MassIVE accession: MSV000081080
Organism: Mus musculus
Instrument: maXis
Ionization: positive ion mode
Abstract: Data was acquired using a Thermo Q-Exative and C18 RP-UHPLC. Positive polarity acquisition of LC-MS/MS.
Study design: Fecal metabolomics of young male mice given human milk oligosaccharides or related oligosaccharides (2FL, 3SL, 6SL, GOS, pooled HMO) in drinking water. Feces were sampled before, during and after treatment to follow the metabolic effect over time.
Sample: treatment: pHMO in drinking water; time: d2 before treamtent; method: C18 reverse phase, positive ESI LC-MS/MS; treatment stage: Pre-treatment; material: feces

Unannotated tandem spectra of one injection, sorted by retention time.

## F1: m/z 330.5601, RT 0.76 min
128.0491 15
146.0605 92
165.0349 17
174.0378 19
183.0444 84
184.0067 24
192.0497 100
201.0496 9
202.0182 21
203.9981 35
220.0275 16
222.0081 36
238.0400 11
285.9988 15

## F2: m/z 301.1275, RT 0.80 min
84.0804 20
91.0559 16
102.0921 39
115.0592 13
122.0709 19
143.1178 18
146.0646 13
183.0419 17
189.1226 17
191.0633 17
212.9351 13
255.1509 17
281.0132 13
301.1236 100

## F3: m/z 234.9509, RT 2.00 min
105.0320 9
110.0724 13
116.0583 10
137.0767 9
156.9759 20
158.9286 9
168.9290 13
183.9115 12
198.9297 22
200.9258 18
214.9414 9
216.9384 19
218.9395 10
234.9517 100

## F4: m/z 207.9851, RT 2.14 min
60.9500 13
85.9610 15
116.9316 14
124.0911 13
138.9646 31
145.0842 14
146.0671 13
156.9771 18
170.9633 13
173.9498 17
174.9835 100
176.0536 15
180.0564 13
182.9543 13

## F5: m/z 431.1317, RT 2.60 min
110.0703 14
120.0801 14
129.1011 16
169.0993 15
175.0371 100
176.0408 25
177.0573 19
199.1066 16
201.0500 23
217.0853 14
227.1034 17
401.1227 17
429.2329 17
431.1313 54

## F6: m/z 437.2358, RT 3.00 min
110.0703 7
120.0780 8
129.1002 8
177.0971 5
191.0412 6
199.1122 7
213.1204 5
227.1060 7
269.1020 5
291.1699 6
308.0544 6
348.1243 10
419.1972 5
437.2353 100

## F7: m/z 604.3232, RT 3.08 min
150.0918 35
162.0895 20
180.1032 37
198.1144 21
206.1186 100
213.1267 20
215.1393 22
216.1241 20
277.1906 26
520.2782 48
521.2841 20
550.2901 46
586.3084 31
604.3176 27

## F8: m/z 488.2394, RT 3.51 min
102.0542 9
108.0434 16
120.0799 14
122.0602 25
126.0552 10
138.0555 38
148.0387 11
166.0505 100
167.0542 13
170.1180 15
251.1399 6
295.1654 19
341.1756 6
488.2385 23

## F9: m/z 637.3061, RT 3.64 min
116.0699 74
120.0803 92
160.0620 25
187.1446 27
212.1293 26
229.1549 49
244.0845 43
257.1492 37
263.1399 98
295.1641 50
323.0914 34
329.1707 100
331.0828 75
357.1645 36

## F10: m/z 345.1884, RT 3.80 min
116.0713 3
120.0818 3
130.0834 3
133.1013 2
207.0995 2
273.1676 100
274.1715 11
275.1721 3
283.1035 2
289.1195 3
345.1889 63

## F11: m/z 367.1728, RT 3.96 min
148.1060 23
159.1160 25
162.0551 22
174.0679 16
187.0534 20
187.1513 20
190.0863 16
207.1167 24
242.0866 16
259.0403 22
287.0349 14
290.0540 17
319.0624 16
367.1738 100

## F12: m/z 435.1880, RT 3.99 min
124.0392 55
130.0651 25
136.0752 26
137.0463 21
137.0619 20
147.0445 25
147.0732 22
165.0164 24
283.1340 20
339.1596 22
386.1537 21
406.1613 20
433.2549 29
435.1870 100

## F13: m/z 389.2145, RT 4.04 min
121.0990 21
161.0578 21
195.0294 16
203.0686 22
221.0593 17
225.0904 17
253.0877 17
283.0919 18
285.1136 37
311.0854 15
317.1945 43
331.2072 25
387.2365 15
389.2147 100

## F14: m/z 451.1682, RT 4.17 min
147.0448 44
161.1316 18
211.0755 24
253.1074 18
287.0920 45
288.0937 21
328.0571 16
333.1733 35
351.1815 69
369.0634 100
369.1937 20
370.0674 19
387.0753 66
426.0306 26

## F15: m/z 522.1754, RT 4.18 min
107.0485 79
120.0791 37
151.0364 65
165.0194 35
177.0179 100
191.0334 66
195.0319 43
245.0826 28
253.0460 25
271.0625 75
285.0756 30
313.0713 92
407.1109 85
408.1165 28

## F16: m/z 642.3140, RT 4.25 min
105.0360 4
110.0696 4
167.0701 3
181.0501 4
203.1144 4
287.1405 3
289.0875 3
297.0748 3
325.1300 3
403.2015 3
563.3728 3
565.3845 4
639.3639 3
642.3146 100

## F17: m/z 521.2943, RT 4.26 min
107.0491 7
151.0379 8
177.0183 14
179.0298 5
181.0555 5
191.0394 14
195.0300 8
197.1321 5
231.1279 6
313.0677 8
407.1140 13
449.2713 55
450.2746 12
521.2923 100

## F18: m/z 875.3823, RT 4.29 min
107.0874 4
145.0230 4
209.0857 6
245.1101 5
398.1686 6
447.2810 5
448.2776 4
451.1613 4
453.1396 6
486.2703 6
608.2142 6
611.1986 4
873.3738 5
875.3818 100

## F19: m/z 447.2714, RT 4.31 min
109.0983 21
114.0891 20
137.0479 17
143.0841 21
151.1092 20
175.0727 20
177.0510 24
215.0609 25
254.0272 20
349.1747 18
375.2362 53
406.1257 20
429.2241 18
447.2669 100

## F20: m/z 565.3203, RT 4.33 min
151.1107 9
216.1355 11
259.1077 10
259.1628 29
301.1086 11
309.1919 14
452.2752 10
470.2861 57
471.2930 21
493.2986 37
494.3022 21
507.2597 10
563.3514 18
565.3195 100

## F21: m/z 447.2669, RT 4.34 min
117.0306 5
120.0809 6
131.0846 6
136.0650 6
137.0460 17
140.1062 6
175.1124 5
197.1322 6
213.1675 5
253.1942 6
287.1615 13
375.2361 100
376.2393 12
445.2657 5

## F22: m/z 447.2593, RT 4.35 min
140.1069 5
160.0973 4
161.1334 4
177.0573 6
181.0556 4
184.1707 4
213.1608 5
233.0790 6
317.1946 4
375.2356 100
376.2379 17
377.2464 5
445.2557 6
447.2580 73

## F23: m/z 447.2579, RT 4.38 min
91.0513 4
133.0728 4
136.0628 6
145.0316 4
177.0550 5
189.0527 4
291.1326 5
367.1736 5
375.2357 100
376.2369 29
389.2584 4
400.2460 4
445.2518 9
447.2558 87

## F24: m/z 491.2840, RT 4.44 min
130.0892 5
136.0752 4
186.1005 5
205.0923 4
259.0839 5
287.1625 5
333.1672 5
351.1852 7
369.1930 15
419.2623 100
420.2627 29
421.2654 6
489.3131 5
491.2823 91

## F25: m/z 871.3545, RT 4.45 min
129.1023 19
177.0577 23
183.1519 16
191.0731 14
219.1089 22
244.1294 20
270.0643 14
321.1092 19
383.1736 15
384.1906 16
401.1837 21
478.7340 13
671.2681 23
871.3495 100

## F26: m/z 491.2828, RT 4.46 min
130.0858 5
159.1150 4
167.0711 4
172.0777 4
177.0589 6
211.1549 5
330.2036 6
351.1821 7
367.0976 4
369.1972 5
419.2617 79
420.2653 22
447.2676 7
491.2829 100

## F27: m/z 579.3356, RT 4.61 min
108.0834 11
112.1027 11
147.0433 15
147.0819 11
175.0764 11
201.1652 11
349.1660 14
355.2627 20
373.0669 12
381.1001 14
507.3104 61
508.3214 15
577.2807 13
579.3373 100

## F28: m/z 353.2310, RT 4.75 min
105.0709 10
107.0882 9
131.0841 9
133.0993 6
135.1171 9
143.0880 9
145.1031 9
183.1195 7
197.1313 6
199.1488 7
211.1510 11
269.1070 7
301.0861 10
353.2286 100

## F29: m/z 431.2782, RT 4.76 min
95.0843 17
109.1001 15
145.1015 32
159.1170 25
171.1211 15
185.1351 24
199.1483 15
227.1817 20
231.1794 16
253.1993 15
255.2104 23
272.1328 15
413.3076 23
431.2738 100

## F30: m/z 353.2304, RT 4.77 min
107.0866 13
110.9742 11
121.0998 15
127.0852 11
131.1170 11
133.1058 18
135.1162 12
145.0988 14
158.1062 13
168.0747 11
172.1147 15
197.1300 14
214.0696 15
353.2277 100

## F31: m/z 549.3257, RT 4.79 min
107.0882 3
115.0859 3
159.0851 3
159.1176 3
162.0575 3
177.0542 3
183.0995 3
477.3047 52
478.3031 17
478.3483 3
491.3177 3
546.3523 4
547.3635 11
549.3246 100

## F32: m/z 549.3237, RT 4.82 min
175.1103 8
177.0540 9
179.0386 9
181.0338 8
375.2032 8
409.1776 10
427.1949 11
445.2003 11
463.2118 16
477.3048 23
491.3115 9
547.3268 18
547.3475 20
549.3253 100

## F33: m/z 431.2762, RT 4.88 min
95.0866 9
105.0685 9
121.1010 8
131.0895 10
144.0595 7
159.1190 10
161.0960 7
161.1322 12
183.1179 7
226.1676 7
249.1833 9
351.1808 8
355.2619 15
431.2740 100

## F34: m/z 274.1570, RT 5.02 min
105.0712 42
107.0891 39
123.0414 39
131.0861 43
135.1182 64
143.0853 40
159.1143 43
178.0836 40
181.0868 43
198.1201 49
203.1033 38
206.1144 66
215.1205 100
224.1246 87

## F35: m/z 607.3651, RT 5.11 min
106.0715 7
168.1017 6
273.1187 4
289.1552 6
317.1750 4
335.1946 5
355.2650 5
397.1888 4
413.2654 11
535.3455 22
536.3435 11
545.2018 4
549.3723 5
607.3655 100

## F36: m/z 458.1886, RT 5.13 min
107.0833 11
147.1160 7
159.1213 6
175.1132 7
177.0573 7
317.1807 54
318.1786 10
333.1557 8
335.1886 100
336.1910 14
353.2001 38
354.2017 13
359.2101 7
431.2695 7

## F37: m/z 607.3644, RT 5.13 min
85.0290 7
122.0335 7
137.0767 11
274.1301 7
413.2595 15
414.2749 7
487.2691 23
535.3440 22
536.3502 11
549.3579 11
567.2283 14
568.2347 9
585.2400 10
607.3670 100

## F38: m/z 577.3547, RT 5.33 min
142.9376 2
263.1370 1
289.1906 1
389.2455 1
447.2874 2
455.3106 1
505.3333 46
506.3371 13
507.3406 3
577.3544 100

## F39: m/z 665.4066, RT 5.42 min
130.0834 5
191.0727 5
195.0267 6
313.2458 4
355.2652 4
453.2560 5
465.2506 4
471.2754 6
489.2902 5
499.1684 4
553.2361 4
569.2427 4
593.3901 15
665.4073 100

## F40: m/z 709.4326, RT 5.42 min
80.0555 5
130.0562 5
138.0677 4
147.1205 5
285.0771 5
355.2654 5
367.2486 5
383.3544 5
443.2078 5
499.8704 5
589.0995 4
637.4138 12
638.4190 10
709.4340 100

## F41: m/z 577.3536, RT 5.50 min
107.0505 10
217.1266 5
245.1580 6
268.1917 5
370.2076 5
440.1698 6
503.3204 17
505.2040 5
505.3354 57
506.3375 27
507.3445 5
559.3237 5
575.3364 15
577.3541 100

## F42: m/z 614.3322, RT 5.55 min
145.1066 2
147.0457 2
159.1183 3
162.0554 100
163.0590 18
193.1205 2
199.1522 3
206.0460 24
207.0502 5
224.0570 8
225.0574 3
247.1710 4
355.2623 33
356.2660 8

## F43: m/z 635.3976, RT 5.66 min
195.1376 1
246.0365 4
247.0380 1
353.2046 1
413.2655 1
429.2795 1
431.2774 1
434.9512 1
467.2588 1
505.3378 1
563.3755 26
564.3784 10
565.3839 3
635.3967 100

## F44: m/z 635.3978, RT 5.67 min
179.0335 1
246.0365 6
247.0414 1
357.2722 1
429.2819 1
430.2874 1
449.2557 1
505.3321 1
563.3757 25
563.4417 2
564.3806 11
565.3840 3
567.5820 1
635.3976 100

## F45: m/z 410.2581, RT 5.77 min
107.0484 46
119.0860 47
145.1018 40
161.1312 40
173.1276 40
175.1544 44
191.0750 42
193.0494 100
194.0570 62
213.1680 46
252.1922 51
355.2628 48
371.2658 39
378.3289 48

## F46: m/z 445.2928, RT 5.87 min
131.0847 15
133.1033 12
145.1026 10
149.0953 12
151.0754 12
159.1160 9
181.1303 8
191.1069 13
203.9933 12
253.1913 9
330.1123 8
331.1642 11
355.2682 10
445.2936 100

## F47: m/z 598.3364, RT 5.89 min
128.0487 3
146.0605 100
147.0634 13
147.1193 4
162.0549 20
190.0501 33
191.0544 5
208.0614 18
209.0619 4
213.1637 4
245.1555 6
319.2415 3
355.2634 45
356.2666 17

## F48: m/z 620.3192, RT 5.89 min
168.0432 3
230.0437 100
231.0466 17
331.9579 3
363.2730 3
413.2662 17
413.9930 4
414.2668 4
431.2744 5
455.9818 3
476.0001 4
540.0047 12
558.0170 8
620.3190 45

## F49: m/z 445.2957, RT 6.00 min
119.0889 7
123.1177 5
143.0094 5
163.0815 6
163.1457 7
171.1165 5
173.1407 7
191.1083 6
197.1332 8
253.9098 5
255.2093 8
287.2027 7
306.2770 6
445.2984 100

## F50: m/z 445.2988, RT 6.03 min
95.0871 6
133.1058 7
147.1119 9
174.1332 10
175.1147 7
191.1048 9
274.2056 7
280.1463 6
294.0942 8
378.7439 6
413.2332 13
431.2479 8
443.2715 8
445.3000 100

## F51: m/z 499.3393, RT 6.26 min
93.0732 6
152.0143 6
184.0529 6
333.2331 7
338.8780 6
382.3624 6
415.2563 8
421.1857 7
431.2385 7
443.2509 6
481.3267 7
497.3081 20
497.7990 11
499.3402 100

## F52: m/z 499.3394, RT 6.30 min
84.9594 16
107.0812 18
115.0752 16
133.1018 24
265.1923 18
266.9530 15
290.1429 18
393.2793 17
415.2705 35
497.3014 32
497.3322 30
497.3667 31
497.7997 31
499.3386 100

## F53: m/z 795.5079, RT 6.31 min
107.0874 5
128.8957 5
279.2090 6
345.1314 5
357.2843 6
380.2855 6
392.8235 5
437.0478 5
499.3503 5
549.6481 5
561.3524 5
676.4954 5
793.5165 6
795.5081 100

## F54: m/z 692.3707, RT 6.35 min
109.1006 13
168.1701 10
243.1734 8
303.0874 9
385.3382 8
389.8468 8
403.8654 8
426.6501 8
486.7616 8
524.3870 10
600.2250 8
606.8967 9
689.4243 12
692.3688 100

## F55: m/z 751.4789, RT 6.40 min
129.0526 20
234.8966 14
308.8665 14
410.1456 15
411.2132 15
429.2489 14
455.3171 15
463.2627 14
528.7933 15
530.3212 14
679.4603 22
681.2307 14
749.4647 34
751.4780 100

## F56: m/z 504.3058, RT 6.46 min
45.9162 11
187.1158 11
188.0497 11
195.0035 14
202.0995 19
230.1134 10
299.8944 11
323.3855 11
381.8650 13
423.1504 11
468.2921 24
468.8008 35
469.8031 11
504.3040 100

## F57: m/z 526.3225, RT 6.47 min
154.0802 14
282.1198 13
351.1887 17
353.2070 15
369.1898 12
389.9291 12
420.8269 15
437.3307 12
456.1363 12
470.2763 15
490.3148 22
490.8120 31
503.3118 13
526.3196 100

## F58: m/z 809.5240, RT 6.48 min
149.0679 2
200.0727 2
335.2217 2
410.9916 2
480.2420 2
493.2565 2
518.7979 2
547.2324 2
586.7616 2
647.7592 2
687.0063 2
737.5068 5
738.5120 2
809.5217 100

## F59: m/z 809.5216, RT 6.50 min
145.1020 2
271.1562 1
299.0790 1
336.1762 2
387.9726 1
524.7554 2
554.6888 2
594.7678 2
684.3398 1
737.5024 8
738.5086 4
740.0024 2
794.9620 1
809.5237 100

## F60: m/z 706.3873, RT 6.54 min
110.0724 8
136.0614 8
191.1099 13
194.1199 8
250.9882 8
367.2382 8
423.0360 9
453.7533 10
477.8117 10
504.2131 9
520.4745 9
572.7515 9
659.3513 9
706.3888 100

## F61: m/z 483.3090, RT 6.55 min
97.9907 8
126.0296 8
199.0421 8
248.1273 8
271.0646 8
332.1997 8
333.2391 13
359.9452 9
363.1733 8
374.9315 8
403.8573 8
427.2756 12
435.8336 8
483.3058 100

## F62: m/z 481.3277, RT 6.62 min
109.1046 11
113.9646 12
129.0559 13
187.0912 10
211.0072 11
261.0967 10
279.2354 15
290.7932 13
316.1725 12
335.1868 14
397.2721 12
419.8810 10
465.3142 11
481.3236 100

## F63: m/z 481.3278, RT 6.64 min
109.0652 17
109.1026 22
232.1474 16
245.0742 16
272.0244 17
292.0457 20
329.1938 28
341.2075 20
349.1633 16
351.2259 17
397.2649 50
441.1411 17
479.2789 19
481.3286 100

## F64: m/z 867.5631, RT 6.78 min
107.9677 3
293.0998 3
321.2406 3
465.3095 3
496.2935 3
597.9427 3
621.7762 2
641.5911 3
646.0148 3
684.8456 3
795.5474 7
801.0270 3
865.4860 3
867.5649 100

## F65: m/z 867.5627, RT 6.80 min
161.1351 3
216.1466 4
423.2935 3
467.2074 3
549.7929 4
609.3422 3
729.6665 4
795.5412 4
796.5497 3
816.4377 3
846.8784 3
852.1801 3
865.5510 3
867.5657 100

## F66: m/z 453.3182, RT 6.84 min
86.1159 5
107.0916 6
115.0361 11
117.0552 5
149.1093 5
151.1505 5
227.1137 6
337.2028 11
362.2710 6
371.1996 8
374.8509 6
426.8638 5
451.2587 5
453.3171 100

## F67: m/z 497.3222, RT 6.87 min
139.1091 4
232.9307 4
243.0618 5
263.9184 6
320.1904 5
324.9820 4
328.9721 4
337.2005 5
345.1943 6
411.2578 5
414.2950 5
434.2720 4
495.3466 5
497.3235 100

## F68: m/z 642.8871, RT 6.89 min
138.0700 9
175.1448 9
237.2242 8
337.2070 9
339.2185 8
403.2943 10
456.8203 8
554.3722 100
554.8714 49
555.3755 41
555.8697 12
563.2571 9
609.4086 9
642.8965 14

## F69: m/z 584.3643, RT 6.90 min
103.0772 10
131.0716 13
131.0898 8
146.0616 17
189.1392 9
214.0464 14
415.0442 10
434.2020 9
548.3564 56
548.8565 54
549.3619 12
550.0640 9
581.5874 10
584.3652 100

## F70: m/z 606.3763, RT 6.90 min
147.1182 9
276.0493 10
355.2133 11
369.1954 14
370.6752 11
439.3662 9
520.1078 9
531.2975 10
570.2808 12
570.3654 42
570.8673 26
571.3682 15
571.8596 14
606.3755 100

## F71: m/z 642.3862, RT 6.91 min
122.0710 13
131.0711 15
335.1330 21
340.2338 15
343.2290 20
375.3786 13
466.9546 14
487.3278 15
492.3127 14
554.3715 100
554.8728 56
555.3780 31
603.4197 14
642.3831 25

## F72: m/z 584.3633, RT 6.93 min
171.1220 6
173.0832 7
195.1019 6
230.1107 6
259.1393 7
301.1484 12
334.8540 6
381.2131 6
430.2839 6
510.3433 7
548.3539 56
548.8531 14
549.3540 8
584.3614 100

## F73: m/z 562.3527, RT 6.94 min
93.0675 8
138.0374 9
178.0986 8
230.1160 15
283.2130 11
335.1252 28
364.8615 8
474.3942 8
492.3127 8
519.5187 8
526.3394 40
526.8481 15
527.3420 16
562.3497 100

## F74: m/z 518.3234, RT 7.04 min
104.1049 10
108.0895 15
164.9170 10
175.1368 10
195.0016 12
216.1030 9
218.9438 9
253.0774 9
328.8421 9
335.8182 11
372.8557 10
482.3037 15
491.9812 11
518.3263 100

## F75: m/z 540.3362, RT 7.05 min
122.1059 7
153.0947 6
253.1059 7
264.2316 7
301.1418 10
303.1372 6
357.0468 6
399.8576 7
477.2903 7
501.0797 6
504.3142 10
504.3915 7
511.3310 6
540.3384 100

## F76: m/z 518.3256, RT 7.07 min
105.0706 10
109.0299 11
125.0495 10
243.0741 12
319.2299 10
338.2012 10
352.0571 11
359.0932 10
374.9391 10
403.3499 11
489.8494 12
491.2905 12
503.3295 10
518.3248 100

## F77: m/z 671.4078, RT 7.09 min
137.0953 6
439.8408 5
505.3227 6
548.7679 6
583.3915 100
583.8943 58
584.3943 28
584.5196 5
584.8932 6
609.9803 5
627.3124 7
628.3289 5
669.3986 5
671.4045 12

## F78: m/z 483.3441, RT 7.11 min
123.0500 8
133.1071 7
147.1123 6
212.9900 6
295.2271 6
302.8795 7
357.2307 7
417.4120 7
423.1706 6
429.4959 7
439.2071 11
445.8101 7
481.3352 12
483.3442 100

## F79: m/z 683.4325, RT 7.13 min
149.1576 4
165.0906 4
165.1315 4
287.1942 4
301.1406 4
316.1654 4
432.8022 4
446.2008 4
583.3952 4
598.4138 6
646.3883 4
679.4609 4
680.9081 7
683.4340 100

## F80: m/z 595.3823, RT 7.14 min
176.1326 4
217.1238 3
243.1229 3
301.1374 9
315.2560 3
329.2207 3
495.7628 3
555.8548 5
557.3692 4
563.3470 7
591.8658 5
592.3688 8
592.8708 7
595.3804 100

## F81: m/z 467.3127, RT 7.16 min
105.0747 5
151.0809 7
317.2430 11
323.0817 5
323.8791 4
325.8569 5
328.0136 4
339.2158 9
393.1867 6
399.0100 5
403.1812 5
464.3033 13
465.3003 11
467.3130 100

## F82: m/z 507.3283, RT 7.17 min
85.9684 4
123.1186 4
142.0625 4
151.0722 3
155.0168 3
159.1026 4
190.9972 3
195.1155 4
245.1272 4
258.0446 3
360.3715 4
367.2077 4
381.1855 3
507.3278 100

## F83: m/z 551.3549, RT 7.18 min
170.0858 5
195.1334 6
199.1094 7
231.1250 5
283.8990 6
345.2356 13
345.2940 6
352.3632 5
511.8527 5
512.3486 8
518.0691 5
518.3215 10
518.8591 6
551.3551 100

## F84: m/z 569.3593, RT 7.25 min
117.0911 8
122.0710 4
132.0795 4
137.0629 3
206.7840 4
241.2029 4
301.1426 7
327.2295 5
352.8675 3
357.2840 4
361.2101 4
533.8528 4
540.3522 8
569.3577 100

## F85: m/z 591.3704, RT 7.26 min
101.1007 6
103.0376 6
151.0770 12
191.1091 11
217.0878 11
268.1500 6
311.2668 7
313.2178 6
321.2369 11
347.1696 9
455.3341 9
562.8990 7
563.3660 8
591.3721 100

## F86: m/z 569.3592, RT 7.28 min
137.0628 5
139.1068 8
217.0831 5
282.1100 5
301.1372 13
337.2006 6
356.9232 5
419.2233 6
474.1472 6
488.8340 6
530.9445 5
533.8386 7
540.3455 9
569.3582 100

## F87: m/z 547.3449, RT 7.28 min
87.0445 6
108.0896 6
117.0886 4
147.0649 5
187.0154 4
233.1755 5
236.1202 4
271.9196 5
317.1520 6
345.2387 6
389.2191 5
400.3496 5
518.3403 5
547.3459 100

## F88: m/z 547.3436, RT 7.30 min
83.0518 9
153.0456 6
216.1051 6
317.1539 9
336.2777 10
343.2192 8
345.2360 11
433.2717 7
484.1468 7
491.3186 6
505.1424 6
519.3426 10
545.3578 6
547.3445 100

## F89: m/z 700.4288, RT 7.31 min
131.0693 7
175.1370 5
215.1747 6
313.1966 8
326.2161 6
368.2296 7
554.4250 6
612.4145 100
612.4924 8
612.9141 71
613.4196 20
613.9194 7
697.9138 7
700.4237 17

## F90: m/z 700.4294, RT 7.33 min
103.0348 10
117.0935 9
175.1317 13
179.0017 11
232.1385 10
332.2180 9
420.8352 11
544.2789 10
612.4125 100
612.9116 63
613.9145 22
697.4516 10
698.4551 21
700.4254 14

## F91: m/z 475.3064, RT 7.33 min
135.1178 15
142.0839 18
145.1048 20
165.1214 17
189.1118 14
199.1319 15
223.1341 15
321.1089 14
330.6690 15
360.8661 15
454.2788 15
472.8062 17
473.3458 100
475.3055 36
